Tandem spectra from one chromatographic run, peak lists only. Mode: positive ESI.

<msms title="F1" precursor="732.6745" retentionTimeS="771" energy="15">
<moz>636.153 421.247 590.356 691.183 723.291 410.050 629.391 639.903 318.935 581.880 675.927 610.715 403.737 509.281</moz>
<i>999 399 399 399 394 389 365 365 351 341 341 322 317 317</i>
</msms>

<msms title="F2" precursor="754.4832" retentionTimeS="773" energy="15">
<moz>184.075 706.587 744.104 661.705 729.851 740.356 604.277 639.830 497.898 657.812 293.786 335.208 749.948 623.778</moz>
<i>999 933 817 729 693 678 649 605 591 583 569 561 561 547</i>
</msms>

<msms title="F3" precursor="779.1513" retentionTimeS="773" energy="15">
<moz>184.074 556.513 759.886 774.991 586.567 713.546 701.484 504.401 758.376 583.200 709.750 512.812 471.028 567.156</moz>
<i>999 767 686 545 503 418 388 379 354 328 320 311 307 307</i>
</msms>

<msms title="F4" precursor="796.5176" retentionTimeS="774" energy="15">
<moz>784.162 686.966 651.385 524.523 702.833 757.029 547.863 144.167 796.509 570.555 783.706 87.081 796.521 535.821</moz>
<i>999 881 823 630 613 613 512 504 485 445 428 423 421 420</i>
</msms>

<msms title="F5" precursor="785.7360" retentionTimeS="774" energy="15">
<moz>610.730 747.659 530.738 716.459 621.876 213.152 495.302 467.283 634.167 537.324 660.392 714.962 622.724 707.098</moz>
<i>999 982 809 768 751 702 660 644 570 561 479 462 454 454</i>
</msms>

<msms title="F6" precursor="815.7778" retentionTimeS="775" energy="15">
<moz>734.961 602.128 776.218 738.481 673.168 631.052 800.245 575.364 771.511 796.293 708.322 249.170 714.440 379.246</moz>
<i>999 869 779 759 699 679 649 609 559 559 549 509 509 490</i>
</msms>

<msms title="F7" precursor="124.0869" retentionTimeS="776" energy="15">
<moz>66.080 124.086 118.901 71.090 111.012 92.901 68.952 102.927 55.896 95.996</moz>
<i>999 654 440 212 165 147 142 142 134 118</i>
</msms>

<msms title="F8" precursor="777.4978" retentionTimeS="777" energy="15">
<moz>769.995 184.075 714.872 767.792 482.524 744.783 425.129 705.929 619.332 253.174 754.030 680.242 729.938 540.010</moz>
<i>999 672 623 555 536 518 493 468 456 450 438 429 426 413</i>
</msms>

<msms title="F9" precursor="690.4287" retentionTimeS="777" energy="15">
<moz>653.557 541.080 364.218 615.571 551.338 434.103 666.409 597.377 550.227 513.133 526.971 456.070 474.300 515.324</moz>
<i>999 871 608 586 542 496 466 421 398 390 383 376 376 360</i>
</msms>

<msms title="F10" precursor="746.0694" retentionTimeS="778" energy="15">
<moz>736.298 738.205 672.607 636.390 592.031 682.376 740.583 730.943 725.962 398.234 653.278 739.956 89.059 556.334</moz>
<i>999 912 601 594 543 500 470 463 456 434 427 413 405 398</i>
</msms>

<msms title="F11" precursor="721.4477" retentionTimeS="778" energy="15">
<moz>710.374 721.449 714.451 428.492 522.112 490.303 713.572 688.424 296.180 421.279 435.862 628.640 667.380 621.882</moz>
<i>999 918 755 660 585 551 544 394 387 387 381 374 374 360</i>
</msms>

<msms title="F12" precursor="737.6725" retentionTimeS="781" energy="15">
<moz>721.604 732.812 626.209 602.644 601.959 166.063 710.666 581.349 724.036 421.087 735.707 718.919 58.070 625.400</moz>
<i>999 915 902 746 681 661 661 655 590 506 506 487 480 474</i>
</msms>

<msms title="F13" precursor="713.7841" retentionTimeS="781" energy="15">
<moz>685.090 536.052 574.367 424.235 491.499 431.760 701.880 419.758 654.015 629.477 628.629 549.337 191.127 689.937</moz>
<i>999 814 792 771 764 678 557 543 535 528 507 485 471 464</i>
</msms>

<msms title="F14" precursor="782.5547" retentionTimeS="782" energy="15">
<moz>184.073 483.869 417.993 759.639 383.888 528.530 615.108 560.938 606.928 744.949 461.273 754.702 186.119 610.871</moz>
<i>999 340 270 255 239 239 239 223 216 210 204 200 194 185</i>
</msms>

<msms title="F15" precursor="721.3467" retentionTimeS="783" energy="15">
<moz>687.683 452.469 665.441 618.129 424.992 566.350 660.904 454.763 714.019 718.237 702.448 631.153 563.840 682.603</moz>
<i>999 910 844 821 811 788 744 722 722 722 688 677 666 655</i>
</msms>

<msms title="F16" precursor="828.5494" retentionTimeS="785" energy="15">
<moz>645.483 828.544 828.561 770.469 517.897 822.651 667.083 184.070 647.598 805.038 811.568 786.512 821.165 737.469</moz>
<i>999 876 485 416 327 307 281 264 253 250 233 225 225 216</i>
</msms>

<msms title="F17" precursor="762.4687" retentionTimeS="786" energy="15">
<moz>762.480 540.338 706.289 453.697 647.404 593.858 551.520 758.606 760.876 183.098 727.402 493.284 575.357 656.907</moz>
<i>999 693 598 591 510 481 474 474 474 460 438 416 401 401</i>
</msms>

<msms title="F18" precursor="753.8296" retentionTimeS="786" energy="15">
<moz>184.073 538.110 549.184 734.112 622.398 487.557 742.101 678.921 167.026 705.919 749.697 623.360 644.138 683.103</moz>
<i>999 855 666 636 590 568 545 538 507 500 492 416 379 371</i>
</msms>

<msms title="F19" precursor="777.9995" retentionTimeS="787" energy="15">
<moz>776.293 742.018 630.152 733.727 615.873 184.073 626.199 668.290 517.035 741.433 597.473 747.462 271.153 694.779</moz>
<i>999 824 493 475 463 427 427 415 403 397 392 391 379 373</i>
</msms>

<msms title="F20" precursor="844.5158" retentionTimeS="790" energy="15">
<moz>844.524 785.450 468.120 844.506 519.311 735.945 786.457 503.564 688.450 811.837 305.190 787.449 786.502 543.854</moz>
<i>999 721 336 275 267 245 238 229 223 195 176 173 166 157</i>
</msms>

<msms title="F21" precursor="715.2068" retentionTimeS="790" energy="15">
<moz>498.509 563.852 615.886 692.425 391.116 348.212 709.828 165.100 675.406 687.677 650.659 480.958 508.990 643.167</moz>
<i>999 465 433 410 351 347 338 333 333 324 315 310 274 265</i>
</msms>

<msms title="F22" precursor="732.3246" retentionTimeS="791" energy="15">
<moz>671.696 520.796 618.886 697.385 703.422 621.145 626.112 393.024 455.256 298.996 504.822 709.768 457.242 728.359</moz>
<i>999 891 674 658 641 633 599 575 566 541 475 466 433 433</i>
</msms>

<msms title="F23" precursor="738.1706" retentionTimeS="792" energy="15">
<moz>486.304 644.798 716.451 628.552 623.565 727.648 574.959 576.734 625.400 547.341 731.113 440.259 486.690 401.251</moz>
<i>999 625 564 552 541 530 446 435 424 419 419 413 413 407</i>
</msms>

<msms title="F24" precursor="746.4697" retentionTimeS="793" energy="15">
<moz>696.728 737.814 741.191 740.446 667.266 737.015 738.457 576.962 636.618 697.432 725.947 671.752 731.649 732.070</moz>
<i>999 851 643 555 512 449 449 436 428 394 339 313 313 284</i>
</msms>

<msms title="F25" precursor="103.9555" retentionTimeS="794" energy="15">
<moz>83.414 79.770</moz>
<i>999 857</i>
</msms>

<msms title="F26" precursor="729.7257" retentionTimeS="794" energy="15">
<moz>723.946 706.027 726.515 470.091 697.231 503.432 720.041 310.245 649.385 721.735 621.373 692.112 728.011 717.637</moz>
<i>999 657 611 522 519 394 391 334 320 294 274 263 260 245</i>
</msms>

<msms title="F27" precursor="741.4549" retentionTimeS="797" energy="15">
<moz>724.244 727.803 541.016 731.273 732.715 732.871 711.712 729.452 450.949 733.739 705.979 734.589 730.644 531.765</moz>
<i>999 717 565 554 487 452 431 424 413 402 395 395 364 343</i>
</msms>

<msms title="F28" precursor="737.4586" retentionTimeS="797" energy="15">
<moz>714.697 728.284 728.440 730.750 704.102 720.188 722.782 733.895 702.838 729.608 704.338 719.888 731.002 732.313</moz>
<i>999 963 931 767 745 745 727 727 722 713 668 640 627 584</i>
</msms>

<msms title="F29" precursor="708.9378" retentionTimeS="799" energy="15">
<moz>708.946 701.946 695.037 692.129 700.917 703.942 696.103 707.023 695.429 698.451 691.197 652.212 686.978 681.091</moz>
<i>999 711 604 567 564 561 466 463 451 451 371 365 359 356</i>
</msms>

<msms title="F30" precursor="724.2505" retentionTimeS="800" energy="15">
<moz>707.192 717.936 692.776 707.580 716.950 567.567 715.427 719.921 689.861 713.616 707.175 708.017 709.770 715.997</moz>
<i>999 636 550 547 535 502 500 496 451 450 446 437 434 416</i>
</msms>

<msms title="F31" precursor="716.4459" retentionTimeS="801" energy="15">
<moz>661.926 696.455 709.646 693.487 706.288 702.018 708.243 593.489 712.456 106.951 709.794 714.439 712.432 693.167</moz>
<i>999 921 909 748 705 670 666 615 603 591 588 584 572 537</i>
</msms>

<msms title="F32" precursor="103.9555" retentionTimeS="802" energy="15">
<moz>93.056 94.354 78.266 56.484</moz>
<i>999 999 861 652</i>
</msms>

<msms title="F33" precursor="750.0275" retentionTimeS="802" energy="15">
<moz>122.924 743.875 258.897 735.776 735.813 743.583 745.155 693.558 727.345 719.007 745.330 242.924 737.742 746.364</moz>
<i>999 674 549 522 489 484 462 417 407 402 370 361 361 359</i>
</msms>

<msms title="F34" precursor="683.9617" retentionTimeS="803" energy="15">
<moz>678.611 677.866 673.987 664.810 675.419 677.560 679.370 675.194 573.857 672.583 676.535 122.924 617.734 664.926</moz>
<i>999 950 714 651 651 650 645 624 620 602 597 597 593 584</i>
</msms>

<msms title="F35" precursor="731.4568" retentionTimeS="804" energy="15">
<moz>712.244 717.052 714.089 700.255 729.924 721.360 701.678 728.169 715.339 122.925 727.019 716.764 721.038 615.984</moz>
<i>999 894 887 865 852 729 633 617 597 594 594 587 574 565</i>
</msms>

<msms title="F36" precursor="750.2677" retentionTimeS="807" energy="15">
<moz>89.059 122.924 740.158 743.431 748.304 133.086 702.438 746.475 732.545 738.606 746.011 736.455 739.789 724.364</moz>
<i>999 763 742 583 566 550 540 529 512 488 487 464 457 427</i>
</msms>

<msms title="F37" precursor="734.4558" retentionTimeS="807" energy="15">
<moz>734.466 258.899 122.925 133.086 89.060 712.390 242.922 106.950 729.036 655.769 723.084 695.425 184.074 546.339</moz>
<i>999 774 711 663 613 547 539 515 494 453 425 401 389 365</i>
</msms>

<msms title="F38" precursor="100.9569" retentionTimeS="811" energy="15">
<moz>90.499 76.934 76.590 79.511 96.481 58.133 98.363</moz>
<i>999 964 952 723 722 706 517</i>
</msms>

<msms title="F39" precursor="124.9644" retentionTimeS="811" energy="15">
<moz>98.963 108.055 110.084 77.043</moz>
<i>999 739 619 571</i>
</msms>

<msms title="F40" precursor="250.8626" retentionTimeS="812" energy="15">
<moz>109.992 132.904 235.136 147.041 194.007 151.924 169.906 97.969 118.942 164.937 151.862 159.920 156.870 216.836</moz>
<i>999 755 414 393 383 361 351 330 319 319 298 287 276 254</i>
</msms>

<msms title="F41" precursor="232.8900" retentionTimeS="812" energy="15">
<moz>132.904 166.797 150.915 152.902 174.123 163.913 114.948 134.892 130.908 161.087 190.975 109.968 187.125 146.059</moz>
<i>999 717 480 384 375 275 256 250 230 230 230 218 211 192</i>
</msms>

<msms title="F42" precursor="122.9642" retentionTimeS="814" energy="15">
<moz>74.019 59.917 84.960 99.010</moz>
<i>999 284 96 65</i>
</msms>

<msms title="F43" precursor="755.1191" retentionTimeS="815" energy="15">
<moz>184.073 698.705 749.573 358.164 746.365 227.178 170.136 719.384 411.110 753.488 640.524 129.105 614.971 609.237</moz>
<i>999 457 215 203 203 181 175 175 166 164 161 152 150 141</i>
</msms>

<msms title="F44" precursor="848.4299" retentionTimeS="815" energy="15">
<moz>86.098 822.049 829.068 845.608 776.122 599.379 824.098 582.793 747.209 210.159 697.386 685.606 782.773 667.877</moz>
<i>999 999 986 949 887 749 749 687 587 575 562 549 537 500</i>
</msms>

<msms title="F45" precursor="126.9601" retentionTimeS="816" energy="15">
<moz>78.717 124.963 100.118 113.962</moz>
<i>999 349 250 250</i>
</msms>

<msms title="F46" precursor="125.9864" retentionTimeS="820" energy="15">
<moz>84.959</moz>
<i>999</i>
</msms>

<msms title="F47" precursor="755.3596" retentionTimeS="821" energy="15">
<moz>184.072 709.890 669.035 227.178 517.158 700.361 124.999 531.615 544.665 575.284 638.534 563.572 159.092 571.306</moz>
<i>999 373 279 225 225 225 207 184 157 157 144 139 130 130</i>
</msms>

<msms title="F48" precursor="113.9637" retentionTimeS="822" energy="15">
<moz>111.009 89.997 91.955 96.108 85.960 84.926 81.907 50.957 59.935 70.926 93.069 50.998 58.926 96.862</moz>
<i>999 148 115 108 97 87 79 72 69 69 65 58 58 54</i>
</msms>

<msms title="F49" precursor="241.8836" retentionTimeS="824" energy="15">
<moz>172.864 156.868 141.878 83.968 155.856 72.936 140.870 225.889 165.900 209.873 155.952 155.861 155.880 232.886</moz>
<i>999 999 733 655 627 605 573 573 524 524 507 494 491 426</i>
</msms>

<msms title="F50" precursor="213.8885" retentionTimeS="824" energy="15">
<moz>131.931 133.003 152.866 133.928 101.940 143.050 90.905 100.934 133.911 169.082 132.929 116.929 212.091 96.958</moz>
<i>999 479 439 398 390 388 354 333 284 227 203 195 179 171</i>
</msms>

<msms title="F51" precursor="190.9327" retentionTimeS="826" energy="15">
<moz>173.185 110.989 132.905 162.876 167.919 72.101 135.046 112.957 91.055 109.901 138.965 150.913 143.898 72.937</moz>
<i>999 356 256 212 212 200 193 187 187 144 144 135 125 122</i>
</msms>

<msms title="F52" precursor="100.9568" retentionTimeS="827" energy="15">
<moz>78.089</moz>
<i>999</i>
</msms>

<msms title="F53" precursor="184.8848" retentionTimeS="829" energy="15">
<moz>142.066 113.963 102.954 148.025 130.968</moz>
<i>999 560 515 515 429</i>
</msms>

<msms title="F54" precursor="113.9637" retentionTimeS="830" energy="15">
<moz>87.939 76.993 106.103 105.904 94.047 94.877 110.044 107.112 72.005 54.019 90.870 103.894 66.011 78.894</moz>
<i>999 977 668 565 517 456 456 433 424 413 413 413 355 326</i>
</msms>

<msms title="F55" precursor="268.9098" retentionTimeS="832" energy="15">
<moz>132.905 128.874 133.910 216.800 81.965 139.870 189.862 93.972 189.871 263.796 168.211 120.950 173.916 185.872</moz>
<i>999 790 518 481 418 381 372 281 281 272 263 254 253 236</i>
</msms>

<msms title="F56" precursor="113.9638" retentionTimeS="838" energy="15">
<moz>50.916 98.913 102.969 99.110 60.989 72.937 78.009</moz>
<i>999 451 451 435 419 258 226</i>
</msms>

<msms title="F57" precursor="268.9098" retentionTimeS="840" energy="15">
<moz>230.899 204.887 156.153 227.810 220.829 140.873 109.981 172.866 227.880 179.840 151.921 146.077 212.864 169.865</moz>
<i>999 826 788 788 768 644 611 557 557 538 480 461 461 442</i>
</msms>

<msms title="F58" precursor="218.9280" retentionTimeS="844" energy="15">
<moz>138.962 133.912 150.913 163.076 97.933 204.067 132.023 151.969 131.973 136.932 136.927 169.933 115.056 217.085</moz>
<i>999 784 569 476 461 413 367 353 348 333 307 303 292 292</i>
</msms>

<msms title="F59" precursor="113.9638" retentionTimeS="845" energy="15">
<moz>50.042 87.958 88.868 66.952 89.050 75.902 73.057</moz>
<i>999 999 970 742 542 485 428</i>
</msms>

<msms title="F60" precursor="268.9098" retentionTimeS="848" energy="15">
<moz>210.881 132.905 212.877 155.863 166.936 100.933 150.914 183.915 182.100 155.858 224.900 190.824 113.963 174.034</moz>
<i>999 855 675 622 576 450 423 396 360 359 351 324 315 306</i>
</msms>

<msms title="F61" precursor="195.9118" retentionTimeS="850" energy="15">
<moz>172.197 185.878 138.968 117.935 72.936 127.915 120.059 134.000 71.914 139.959 94.965 157.873 106.104 115.967</moz>
<i>999 893 857 829 808 783 723 701 674 659 617 617 595 595</i>
</msms>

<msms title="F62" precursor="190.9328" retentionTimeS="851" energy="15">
<moz>132.903 113.965 70.941 131.935 168.926 149.938 131.025 133.928 73.081 134.895 163.161 176.957 126.970 116.934</moz>
<i>999 370 254 188 164 144 140 135 130 125 115 106 96 95</i>
</msms>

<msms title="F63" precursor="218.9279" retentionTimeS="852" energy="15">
<moz>150.913 158.071 143.071 138.964 122.973 123.027 134.901 164.097 120.956 131.909 115.054 124.900 201.042 151.922</moz>
<i>999 447 390 386 310 310 298 298 275 264 252 241 241 218</i>
</msms>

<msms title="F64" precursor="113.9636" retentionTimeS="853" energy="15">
<moz>67.921 83.029 83.087 61.094 77.897 52.060</moz>
<i>999 691 605 599 515 424</i>
</msms>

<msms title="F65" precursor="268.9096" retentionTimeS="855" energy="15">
<moz>210.880 150.913 182.932 215.787 180.917 154.895 173.874 230.888 209.979 132.905 136.945 211.886 151.056 213.796</moz>
<i>999 726 719 677 548 440 430 398 387 361 344 333 322 311</i>
</msms>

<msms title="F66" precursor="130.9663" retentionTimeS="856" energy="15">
<moz>57.935</moz>
<i>999</i>
</msms>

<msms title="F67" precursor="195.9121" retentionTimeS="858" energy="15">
<moz>89.901 120.952 61.936 89.937 126.934 163.892 157.978 186.896 113.960 138.861 72.938 184.112 153.927 50.912</moz>
<i>999 585 432 405 405 405 378 369 360 351 338 324 306 288</i>
</msms>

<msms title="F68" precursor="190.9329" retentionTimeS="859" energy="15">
<moz>132.903 124.956 135.046 100.929 126.982 119.038 161.100 100.941 182.058 133.903 72.936</moz>
<i>999 854 654 599 545 363 345 327 327 272 254</i>
</msms>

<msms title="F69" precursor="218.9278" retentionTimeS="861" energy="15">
<moz>182.100 151.924 192.085 150.908 136.931 143.861 128.868 120.955 156.974 118.918 133.913 151.919 202.235 136.922</moz>
<i>999 750 730 711 634 615 519 500 480 442 442 433 403 365</i>
</msms>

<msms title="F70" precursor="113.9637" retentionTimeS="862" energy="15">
<moz>79.817 81.424 77.539 91.914 79.319 69.692 100.022 99.416 78.380 88.768 104.117</moz>
<i>999 888 797 745 555 544 542 416 405 389 389</i>
</msms>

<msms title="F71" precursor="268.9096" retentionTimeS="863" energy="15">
<moz>210.882 210.875 155.858 148.924 112.899 210.888 141.915 172.862 131.920 187.835 197.884 202.839 164.925 113.938</moz>
<i>999 984 971 966 903 827 732 592 577 577 561 513 499 479</i>
</msms>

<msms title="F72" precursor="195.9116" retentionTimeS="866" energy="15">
<moz>138.964 72.937 191.069 90.122 189.800 156.098 93.976 176.902 116.931 159.995 179.231 113.965 181.939 120.957</moz>
<i>999 925 586 540 540 494 463 463 432 401 401 386 355 354</i>
</msms>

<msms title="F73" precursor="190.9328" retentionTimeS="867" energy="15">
<moz>133.903 150.912 131.892 132.904 173.935 115.962 120.936 151.949 189.140 132.916 151.917 104.955 106.072 168.925</moz>
<i>999 999 823 685 654 627 607 509 509 490 450 431 411 392</i>
</msms>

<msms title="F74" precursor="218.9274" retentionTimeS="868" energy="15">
<moz>133.909 172.868 150.914 132.901 180.978 146.056 189.073 148.933 178.912 131.915 176.032 116.930 120.957 157.897</moz>
<i>999 457 300 268 225 217 210 195 180 172 172 165 165 165</i>
</msms>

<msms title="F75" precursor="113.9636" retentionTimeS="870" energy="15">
<moz>95.698 55.149 109.349 75.605 56.278 109.490 76.141 50.533 82.463 79.464 86.484 75.577</moz>
<i>999 998 803 564 555 521 480 478 391 369 326 304</i>
</msms>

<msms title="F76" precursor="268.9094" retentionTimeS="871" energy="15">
<moz>192.869 72.939 158.058 210.884 228.889 196.873 132.903 139.863 220.826 182.937 96.928 194.924 214.115 254.838</moz>
<i>999 771 443 434 434 366 347 347 318 309 299 279 251 251</i>
</msms>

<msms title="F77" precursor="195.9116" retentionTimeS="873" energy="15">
<moz>151.903 136.930 150.127 130.156 104.857 117.931 173.828 113.963 129.027 152.176 145.028 117.938 72.020 96.022</moz>
<i>999 731 696 660 642 535 518 500 500 500 482 427 375 375</i>
</msms>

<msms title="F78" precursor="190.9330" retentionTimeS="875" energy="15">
<moz>132.904 168.927 152.012 72.937 132.898 151.189 96.053 150.913 153.024 84.056 94.031 134.893 134.944 99.961</moz>
<i>999 446 272 226 191 179 156 156 156 148 132 132 124 117</i>
</msms>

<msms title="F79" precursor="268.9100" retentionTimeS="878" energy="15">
<moz>132.904 210.877 231.969 178.157 228.894 155.858 170.866 72.939 184.946 192.869 180.922 220.891 192.864 169.959</moz>
<i>999 824 526 525 422 412 381 360 340 322 319 309 306 288</i>
</msms>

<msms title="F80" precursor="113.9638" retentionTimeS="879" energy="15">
<moz>110.978 72.938 67.879</moz>
<i>999 450 425</i>
</msms>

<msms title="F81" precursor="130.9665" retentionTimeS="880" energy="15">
<moz>82.879 62.093</moz>
<i>999 246</i>
</msms>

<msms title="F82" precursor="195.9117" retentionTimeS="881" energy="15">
<moz>144.938 156.095 138.962 190.065 131.003 184.061 166.884 67.056 121.920 134.850 132.906 139.034 166.082 104.016</moz>
<i>999 955 910 843 777 710 688 621 573 527 488 422 400 333</i>
</msms>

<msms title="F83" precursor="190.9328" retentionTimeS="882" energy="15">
<moz>132.904 179.881 150.912 72.938 134.899 83.941</moz>
<i>999 445 328 216 170 98</i>
</msms>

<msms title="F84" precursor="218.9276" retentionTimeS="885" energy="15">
<moz>164.903 104.937 118.925 151.918 192.885 132.901 132.906 121.065 205.837 116.937 143.074 156.890 116.906 133.911</moz>
<i>999 650 592 464 252 242 241 223 223 194 194 194 184 184</i>
</msms>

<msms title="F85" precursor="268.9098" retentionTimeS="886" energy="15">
<moz>212.880 243.762 168.925 210.871 212.051 166.930 185.925 226.895 240.115 209.064 164.874 189.812 220.049 217.049</moz>
<i>999 786 753 737 704 688 672 672 639 606 590 573 573 524</i>
</msms>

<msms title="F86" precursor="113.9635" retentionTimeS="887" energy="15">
<moz>58.856 55.323 50.084</moz>
<i>999 785 749</i>
</msms>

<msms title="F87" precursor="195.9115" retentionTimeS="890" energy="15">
<moz>118.923 122.944 83.060 120.954 136.048 157.922 117.936 116.931 102.924 138.957 108.051 73.926 118.095 139.056</moz>
<i>999 720 632 500 485 485 397 382 323 323 309 294 264 250</i>
</msms>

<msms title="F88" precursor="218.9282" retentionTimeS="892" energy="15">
<moz>133.909 152.907 177.865 138.909 205.098 169.931 148.113 111.891 128.062 134.921 151.924 168.926 56.965 72.961</moz>
<i>999 826 653 634 615 538 519 500 500 461 423 379 365 365</i>
</msms>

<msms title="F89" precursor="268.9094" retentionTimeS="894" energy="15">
<moz>150.913 164.929 228.892 132.906 160.037 139.160 127.979 184.864 161.837 178.887 156.889 192.916 118.919 114.134</moz>
<i>999 842 826 495 380 371 347 347 339 322 305 305 289 272</i>
</msms>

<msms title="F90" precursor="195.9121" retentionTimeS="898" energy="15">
<moz>64.968 120.955 63.926 123.137 138.929 150.151 114.931 111.985 158.900 89.938 177.866 101.109 106.146 65.061</moz>
<i>999 789 776 697 670 618 539 486 473 405 355 329 329 300</i>
</msms>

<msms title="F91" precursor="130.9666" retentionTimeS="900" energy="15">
<moz>115.965</moz>
<i>999</i>
</msms>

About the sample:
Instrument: Waters SYNAPT G2-S
